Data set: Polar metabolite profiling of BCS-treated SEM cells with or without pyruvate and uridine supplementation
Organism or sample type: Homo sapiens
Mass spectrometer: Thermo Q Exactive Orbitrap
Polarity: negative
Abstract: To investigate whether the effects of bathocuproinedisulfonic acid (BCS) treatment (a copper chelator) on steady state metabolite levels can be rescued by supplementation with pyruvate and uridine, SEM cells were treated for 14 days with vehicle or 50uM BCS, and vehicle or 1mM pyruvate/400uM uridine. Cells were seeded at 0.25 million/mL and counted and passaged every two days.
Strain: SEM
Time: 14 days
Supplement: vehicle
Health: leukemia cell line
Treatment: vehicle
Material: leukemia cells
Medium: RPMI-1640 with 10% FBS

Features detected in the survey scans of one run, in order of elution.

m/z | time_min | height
145.998 | 9.59 | 1.9e5
374.054 | 9.59 | 1.6e5
187.098 | 9.59 | 1.5e5
321.046 | 9.59 | 1.4e5
167.005 | 9.59 | 1.3e5
319.048 | 9.59 | 9.1e4
141.092 | 9.59 | 7.5e4
233.030 | 9.59 | 7.1e4
489.069 | 9.59 | 6.9e4
451.090 | 9.59 | 6.5e4
259.985 | 9.59 | 6.1e4
330.980 | 9.59 | 5.8e4
117.056 | 9.59 | 5.5e4
685.136 | 9.59 | 5.4e4
334.076 | 9.61 | 6.7e5
364.991 | 9.61 | 6.0e5
344.060 | 9.61 | 4.3e5
390.080 | 9.61 | 1.7e5
426.937 | 9.61 | 7.6e4
274.000 | 9.61 | 5.9e4
366.042 | 9.61 | 5.7e4
353.054 | 9.61 | 2.2e5
392.064 | 9.61 | 1.5e5
453.015 | 9.61 | 9.7e4
199.134 | 9.61 | 9.2e4
177.092 | 9.61 | 8.4e4
151.056 | 9.61 | 7.6e4
163.061 | 9.61 | 7.3e4
425.086 | 9.61 | 7.1e4
245.039 | 9.61 | 6.4e4
278.060 | 9.61 | 5.8e4
330.064 | 9.63 | 6.9e4
168.028 | 9.64 | 8.8e5
147.043 | 9.64 | 3.3e5
323.062 | 9.64 | 2.2e5
337.063 | 9.64 | 1.7e5
315.068 | 9.64 | 1.6e5
390.997 | 9.64 | 1.5e5
298.055 | 9.64 | 9.0e4
372.971 | 9.64 | 8.4e4
